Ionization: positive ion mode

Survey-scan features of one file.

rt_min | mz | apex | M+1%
5.40 | 186.958 | 3.2e1 | -
5.40 | 185.114 | 2.3e1 | -
5.40 | 815.202 | 1.9e1 | -
5.41 | 741.215 | 3.2e1 | -
5.41 | 801.243 | 3.2e1 | -
5.42 | 835.271 | 6.9e1 | -
5.44 | 802.265 | 2.1e1 | -
5.45 | 775.215 | 3.4e1 | -
5.47 | 149.026 | 1.8e1 | -
5.48 | 803.253 | 3.1e1 | -
5.48 | 772.230 | 2.5e1 | -
5.50 | 392.255 | 3.7e1 | -
5.52 | 740.249 | 3.6e1 | -
5.52 | 845.210 | 3.1e1 | -
5.53 | 963.271 | 6.1e1 | 50
5.53 | 773.263 | 5.6e1 | -
5.53 | 829.205 | 2.8e1 | -
5.53 | 655.165 | 2.1e1 | -
5.54 | 771.216 | 5.6e1 | -
5.54 | 479.126 | 1.7e1 | -
5.55 | 711.194 | 6.5e1 | -
5.55 | 649.267 | 3.7e1 | -
5.55 | 672.201 | 3.2e1 | -
5.55 | 837.148 | 2.3e1 | -
5.56 | 775.198 | 3.5e1 | -
5.56 | 772.210 | 2.9e1 | -
5.56 | 496.158 | 1.8e1 | -
5.56 | 285.165 | 2.7e1 | -
5.56 | 609.277 | 2.3e1 | -
5.56 | 823.229 | 2.1e1 | -
5.56 | 111.982 | 1.8e1 | -
5.57 | 715.194 | 5.8e1 | -
5.58 | 451.230 | 2.6e1 | -
5.58 | 716.188 | 2.0e1 | -
5.59 | 595.299 | 8.0e1 | -
5.59 | 635.283 | 7.9e1 | -
5.59 | 558.163 | 2.9e1 | -
5.60 | 666.219 | 3.8e1 | -
5.61 | 169.983 | 1.7e1 | -
5.61 | 186.960 | 3.6e1 | -
5.63 | 431.171 | 3.3e1 | -
5.66 | 112.018 | 2.2e1 | -
5.66 | 405.146 | 1.8e1 | -
5.67 | 563.282 | 5.8e1 | -
5.67 | 494.141 | 2.5e1 | -
5.67 | 867.269 | 1.8e1 | -
5.67 | 209.082 | 1.8e1 | -
5.69 | 429.113 | 3.7e1 | -
5.69 | 997.304 | 2.0e1 | -
5.70 | 141.961 | 3.9e1 | -
5.71 | 128.951 | 4.2e1 | -
5.72 | 405.117 | 5.1e1 | -
5.72 | 859.184 | 3.6e1 | -
5.72 | 568.181 | 4.6e1 | -
5.72 | 589.156 | 3.5e1 | -
5.73 | 491.122 | 3.0e1 | -
5.75 | 186.958 | 2.9e1 | -
5.75 | 229.141 | 2.0e1 | -
5.76 | 115.966 | 1.8e1 | -
5.77 | 461.202 | 2.9e1 | -
5.79 | 213.150 | 7.6e1 | -
5.80 | 330.070 | 4.8e1 | -
5.80 | 430.002 | 3.3e1 | -
5.80 | 801.228 | 1.8e1 | -
5.83 | 601.120 | 2.6e1 | -
5.84 | 719.212 | 3.8e1 | -
5.84 | 1746.781 | 2.1e1 | -
5.84 | 111.985 | 2.1e1 | -
5.85 | 219.103 | 6.9e1 | -
5.85 | 741.227 | 3.7e1 | -
5.86 | 186.960 | 2.6e1 | -
5.86 | 1478.632 | 1.7e1 | -
5.89 | 141.960 | 4.4e1 | -
5.89 | 472.276 | 2.1e1 | -
5.90 | 827.274 | 3.8e1 | 58
5.91 | 775.203 | 6.6e1 | -
5.91 | 113.965 | 6.3e1 | -
5.91 | 515.243 | 4.0e1 | -
5.91 | 776.216 | 3.3e1 | -
5.92 | 831.231 | 5.5e1 | 60
5.92 | 719.371 | 2.0e1 | -
5.93 | 237.958 | 5.3e1 | -
5.94 | 329.984 | 6.7e1 | -
5.94 | 139.036 | 6.5e1 | -
5.94 | 121.028 | 3.8e1 | -
5.94 | 719.622 | 1.8e1 | -
5.94 | 997.323 | 1.7e1 | -
5.94 | 689.212 | 5.4e1 | 51
5.94 | 1023.511 | 3.3e1 | -
5.94 | 112.016 | 2.4e1 | -
5.94 | 111.981 | 1.9e1 | -
5.95 | 358.141 | 6.8e1 | -
5.95 | 311.127 | 6.3e1 | -
5.95 | 527.154 | 4.7e1 | -
5.96 | 341.137 | 7.2e1 | -
5.96 | 311.131 | 4.5e1 | -
5.98 | 659.195 | 2.4e1 | -
5.99 | 687.189 | 5.8e1 | -
6.00 | 745.193 | 4.7e1 | -
6.00 | 799.272 | 2.0e1 | -
6.00 | 158.005 | 1.7e1 | -
6.05 | 154.991 | 1.8e1 | -
6.06 | 653.150 | 3.3e1 | -
6.07 | 473.243 | 1.8e1 | -
6.10 | 827.273 | 6.1e1 | -
6.10 | 128.953 | 5.6e1 | -
6.10 | 1048.382 | 3.6e1 | -
6.10 | 749.237 | 2.2e1 | -
6.10 | 765.208 | 2.1e1 | -
6.11 | 557.160 | 2.9e1 | -
6.11 | 527.148 | 5.2e1 | -
6.11 | 493.140 | 2.0e1 | -
6.12 | 761.188 | 4.4e1 | -
6.13 | 515.119 | 3.3e1 | -
6.15 | 711.188 | 5.9e1 | -
6.16 | 629.138 | 7.3e1 | -
6.16 | 207.065 | 2.0e1 | -
6.16 | 1461.568 | 3.4e1 | -
6.16 | 817.217 | 2.6e1 | -
6.17 | 797.260 | 2.9e1 | -
6.21 | 141.958 | 3.5e1 | -
6.24 | 823.345 | 4.5e1 | -
6.24 | 558.176 | 3.9e1 | -
6.25 | 801.219 | 4.3e1 | 48
6.27 | 659.197 | 4.9e1 | -
6.27 | 643.165 | 3.0e1 | -
6.29 | 112.016 | 2.6e1 | -
6.29 | 110.019 | 2.2e1 | -
6.30 | 527.158 | 2.3e1 | -
6.31 | 331.083 | 5.3e1 | -
6.32 | 711.192 | 3.8e1 | -
6.32 | 287.060 | 2.7e1 | -
6.32 | 491.130 | 2.2e1 | -
6.33 | 683.367 | 3.7e1 | -
6.33 | 301.254 | 7.3e1 | -
6.33 | 714.286 | 4.0e1 | -
6.33 | 161.135 | 3.6e1 | -
6.33 | 283.240 | 2.7e1 | -
6.34 | 179.147 | 5.9e1 | -
6.35 | 895.270 | 2.7e1 | -
6.36 | 613.156 | 6.1e1 | -
6.37 | 515.116 | 2.9e1 | -
6.38 | 447.223 | 4.3e1 | -
6.38 | 478.142 | 1.9e1 | -
6.41 | 177.056 | 4.4e1 | -
6.41 | 418.078 | 1.8e1 | -
6.42 | 255.211 | 6.2e1 | -
6.42 | 1539.482 | 2.7e1 | -
6.42 | 659.114 | 2.6e1 | -
6.42 | 299.236 | 2.3e1 | -
6.42 | 417.072 | 2.0e1 | -
6.43 | 281.229 | 7.4e1 | -
6.43 | 778.232 | 7.1e1 | 66
6.43 | 810.276 | 6.1e1 | -
6.43 | 556.159 | 5.4e1 | -
6.43 | 605.296 | 5.0e1 | -
6.43 | 817.196 | 4.6e1 | 48
6.43 | 806.195 | 4.2e1 | -
6.43 | 979.289 | 2.7e1 | -
6.43 | 521.260 | 2.2e1 | -
6.43 | 858.262 | 2.1e1 | -
6.44 | 743.224 | 3.6e1 | -
6.47 | 186.958 | 5.3e1 | -
6.47 | 731.209 | 1.8e1 | -
6.48 | 269.136 | 2.8e1 | -
6.50 | 895.256 | 2.5e1 | -
6.51 | 405.119 | 3.9e1 | -
6.51 | 158.006 | 1.9e1 | -
6.53 | 893.467 | 1.9e1 | 116
6.55 | 141.962 | 4.2e1 | -
6.55 | 597.285 | 1.9e1 | -
6.57 | 1461.643 | 3.5e1 | -
6.58 | 186.957 | 3.6e1 | -
6.60 | 186.961 | 3.3e1 | -
6.62 | 729.363 | 3.4e1 | -
6.62 | 139.987 | 1.8e1 | -
6.63 | 315.231 | 8.1e1 | 16
6.63 | 769.354 | 6.0e1 | 39
6.63 | 513.300 | 2.2e1 | -
6.63 | 802.288 | 2.1e1 | -
6.64 | 800.287 | 5.2e1 | -
6.65 | 301.254 | 4.2e1 | -
6.65 | 154.995 | 1.7e1 | -
6.66 | 141.960 | 4.1e1 | -
6.70 | 130.968 | 6.3e1 | -
6.75 | 843.240 | 2.0e1 | -
6.82 | 128.952 | 5.8e1 | -
6.82 | 110.019 | 2.4e1 | -
6.83 | 141.961 | 3.9e1 | -
6.84 | 877.262 | 2.6e1 | 65
6.86 | 115.966 | 2.0e1 | -
6.91 | 115.964 | 1.7e1 | -
6.93 | 130.968 | 5.9e1 | -
6.94 | 171.994 | 1.9e1 | -
6.95 | 111.984 | 2.9e1 | -
7.01 | 128.953 | 6.1e1 | -
7.01 | 563.287 | 2.3e1 | -
7.01 | 652.224 | 2.3e1 | -
7.01 | 621.289 | 1.9e1 | -
7.03 | 631.147 | 5.0e1 | 29
7.03 | 491.129 | 2.1e1 | -
7.04 | 558.171 | 3.0e1 | -
7.04 | 154.993 | 2.2e1 | -
7.05 | 498.140 | 4.9e1 | -
7.05 | 479.124 | 1.9e1 | -
7.05 | 519.136 | 1.8e1 | -
7.07 | 839.238 | 2.1e1 | -
7.08 | 186.960 | 3.9e1 | -
7.08 | 139.988 | 1.9e1 | -
7.09 | 130.970 | 5.2e1 | -
7.09 | 141.961 | 4.5e1 | -
7.09 | 601.320 | 2.0e1 | -
7.10 | 330.075 | 5.0e1 | -
7.10 | 426.033 | 2.8e1 | -
7.10 | 428.031 | 2.0e1 | -
7.10 | 115.964 | 1.9e1 | -
7.10 | 139.992 | 1.8e1 | -
7.12 | 549.139 | 5.1e1 | -
7.12 | 186.956 | 3.6e1 | -
7.12 | 645.296 | 3.0e1 | -
7.16 | 307.090 | 5.5e1 | -
7.16 | 384.161 | 4.4e1 | -
7.16 | 692.351 | 3.8e1 | -
7.16 | 764.301 | 2.1e1 | -
7.17 | 585.421 | 7.1e1 | -
7.17 | 487.343 | 6.9e1 | 46
7.17 | 159.118 | 6.1e1 | -
7.17 | 301.070 | 4.6e1 | -
7.17 | 239.179 | 3.5e1 | -
7.17 | 265.216 | 2.5e1 | -
7.17 | 469.326 | 2.3e1 | -
7.17 | 475.337 | 2.1e1 | -
7.17 | 121.101 | 1.8e1 | -
7.18 | 621.434 | 8.1e1 | -
7.18 | 708.375 | 7.7e1 | 67
7.18 | 235.170 | 7.5e1 | -
7.18 | 177.129 | 7.0e1 | -
7.18 | 695.396 | 5.1e1 | -
7.18 | 1091.508 | 5.0e1 | -
7.18 | 604.421 | 4.1e1 | -
7.18 | 135.117 | 3.7e1 | -
7.18 | 706.375 | 3.5e1 | -
7.18 | 693.364 | 2.5e1 | -
7.18 | 107.086 | 1.9e1 | -
7.19 | 213.152 | 6.7e1 | -
7.19 | 133.103 | 4.3e1 | -
7.20 | 374.289 | 6.8e1 | -
7.20 | 360.277 | 5.6e1 | -
7.20 | 267.066 | 4.2e1 | -
7.20 | 167.142 | 3.6e1 | -
7.22 | 603.272 | 2.8e1 | -
7.23 | 315.235 | 2.4e1 | -
7.23 | 598.323 | 2.0e1 | -
7.24 | 297.221 | 3.5e1 | -
7.25 | 111.982 | 2.2e1 | -
7.27 | 616.290 | 2.7e1 | -
7.28 | 211.132 | 1.7e1 | -
7.29 | 186.959 | 3.9e1 | -
7.31 | 659.141 | 6.4e1 | 43
7.31 | 110.018 | 2.7e1 | -
7.33 | 549.138 | 3.7e1 | -
7.43 | 112.961 | 1.8e1 | -
7.47 | 186.959 | 4.3e1 | -
7.47 | 111.985 | 2.5e1 | -
7.48 | 141.961 | 4.3e1 | -
7.50 | 130.968 | 5.9e1 | -
7.53 | 323.085 | 4.5e1 | -
7.53 | 283.065 | 2.9e1 | -
7.53 | 186.956 | 3.4e1 | -
7.54 | 147.118 | 6.9e1 | -
7.54 | 238.069 | 3.5e1 | -
7.54 | 555.153 | 2.0e1 | -
7.55 | 285.066 | 2.5e1 | -
7.57 | 612.296 | 8.0e1 | -
7.57 | 613.300 | 6.0e1 | -
7.58 | 401.212 | 3.5e1 | -
7.58 | 121.102 | 2.0e1 | -
7.59 | 369.205 | 5.6e1 | -
7.59 | 852.552 | 1.9e1 | 42
7.59 | 712.407 | 7.2e1 | -
7.59 | 376.304 | 6.6e1 | -
7.59 | 167.144 | 3.9e1 | -
7.59 | 301.255 | 3.5e1 | -
7.59 | 259.211 | 2.9e1 | -
7.59 | 626.481 | 2.8e1 | -
7.60 | 159.117 | 7.6e1 | -
7.60 | 135.117 | 5.6e1 | -
7.60 | 1097.556 | 5.5e1 | -
7.60 | 362.289 | 5.2e1 | -
7.60 | 133.101 | 4.8e1 | -
7.60 | 699.430 | 4.8e1 | -
7.60 | 1100.548 | 4.7e1 | -
7.60 | 851.537 | 4.1e1 | -
7.60 | 710.399 | 2.9e1 | -
7.60 | 696.383 | 2.8e1 | -
7.60 | 426.171 | 2.3e1 | -
7.60 | 608.446 | 2.0e1 | -
7.60 | 521.318 | 2.0e1 | -
7.61 | 720.400 | 7.1e1 | -
7.61 | 1098.565 | 6.4e1 | -
7.61 | 607.458 | 6.1e1 | -
7.61 | 133.104 | 5.1e1 | -
7.61 | 348.274 | 4.7e1 | -
7.61 | 267.071 | 4.6e1 | -
7.61 | 171.103 | 4.4e1 | -
7.61 | 151.113 | 2.9e1 | -
7.61 | 597.296 | 2.6e1 | -
7.61 | 882.478 | 2.6e1 | -
7.61 | 107.085 | 2.0e1 | -
7.61 | 817.330 | 1.7e1 | -
7.61 | 111.080 | 1.7e1 | -
7.62 | 369.199 | 5.5e1 | -
7.62 | 481.311 | 5.4e1 | -
7.62 | 596.297 | 4.1e1 | -
7.63 | 384.172 | 1.8e1 | -
7.64 | 376.309 | 6.8e1 | -
7.64 | 253.072 | 1.9e1 | -
7.66 | 130.966 | 3.4e1 | -
7.67 | 141.958 | 3.1e1 | -
7.68 | 598.318 | 4.6e1 | -
7.69 | 598.309 | 4.3e1 | -
7.69 | 600.303 | 2.6e1 | -
7.70 | 280.093 | 3.1e1 | -
7.71 | 119.086 | 6.5e1 | -
7.71 | 133.102 | 5.9e1 | -
7.71 | 749.296 | 5.6e1 | -
7.71 | 480.234 | 4.7e1 | 50
7.71 | 105.070 | 3.5e1 | -
7.71 | 123.081 | 2.4e1 | -
7.71 | 740.362 | 2.2e1 | -
7.71 | 215.168 | 2.2e1 | -
7.71 | 741.348 | 1.7e1 | -
7.72 | 453.271 | 6.0e1 | -
7.72 | 137.132 | 5.8e1 | -
7.72 | 750.295 | 5.7e1 | 34
7.72 | 452.223 | 4.8e1 | -
7.72 | 467.271 | 3.8e1 | -
7.72 | 504.212 | 3.5e1 | 43
7.72 | 121.101 | 3.5e1 | -
7.73 | 135.118 | 5.1e1 | -
7.73 | 524.265 | 2.9e1 | -
7.73 | 752.324 | 2.9e1 | -
7.73 | 536.150 | 2.5e1 | -
7.74 | 566.309 | 2.3e1 | -
7.77 | 110.018 | 2.2e1 | -
7.79 | 141.960 | 4.4e1 | -
7.82 | 128.953 | 5.5e1 | -
7.84 | 186.959 | 4.6e1 | -
7.86 | 111.984 | 2.6e1 | -
7.86 | 100.508 | 2.0e1 | -
7.86 | 115.966 | 2.1e1 | -
7.88 | 145.932 | 1.8e1 | -
7.92 | 680.273 | 5.4e1 | -
7.92 | 141.962 | 4.4e1 | -
7.92 | 680.264 | 4.9e1 | -
7.92 | 576.199 | 2.1e1 | -
7.92 | 620.229 | 2.1e1 | -
7.93 | 505.279 | 6.5e1 | -
7.93 | 679.267 | 3.9e1 | -
7.93 | 506.288 | 1.9e1 | -
7.94 | 513.285 | 7.5e1 | -
7.95 | 487.275 | 4.4e1 | -
7.95 | 682.273 | 3.7e1 | 48
7.95 | 275.199 | 2.1e1 | -
7.95 | 249.060 | 1.9e1 | -
7.96 | 641.240 | 3.8e1 | -
7.96 | 1191.625 | 3.1e1 | -
7.96 | 1222.561 | 3.0e1 | 70
7.96 | 273.225 | 2.4e1 | -
7.96 | 514.278 | 2.1e1 | -
7.97 | 529.271 | 2.9e1 | -
7.97 | 300.237 | 1.9e1 | -
7.97 | 547.291 | 6.0e1 | -
7.97 | 636.226 | 5.6e1 | -
7.97 | 565.296 | 4.2e1 | -
7.97 | 486.297 | 1.9e1 | -
7.97 | 548.301 | 1.8e1 | -
7.98 | 485.286 | 4.8e1 | -
7.98 | 637.220 | 2.5e1 | -
8.01 | 467.280 | 1.7e1 | -
8.01 | 169.982 | 1.7e1 | -
8.03 | 111.981 | 3.2e1 | -
8.07 | 885.244 | 2.1e1 | 57
8.08 | 154.991 | 1.9e1 | -
8.09 | 139.990 | 1.8e1 | -
8.11 | 186.959 | 4.5e1 | -
8.11 | 549.309 | 3.0e1 | -
8.12 | 111.984 | 2.9e1 | -
8.12 | 115.964 | 2.0e1 | -
8.15 | 149.023 | 2.6e1 | -
8.16 | 169.977 | 1.9e1 | -
8.18 | 139.991 | 2.1e1 | -
8.19 | 141.961 | 4.7e1 | -
8.26 | 128.953 | 5.6e1 | -
8.28 | 139.993 | 1.9e1 | -
8.29 | 115.967 | 1.9e1 | -
8.30 | 111.988 | 2.1e1 | -
8.30 | 141.964 | 4.5e1 | -
8.30 | 158.000 | 1.8e1 | -
8.31 | 139.990 | 2.2e1 | -
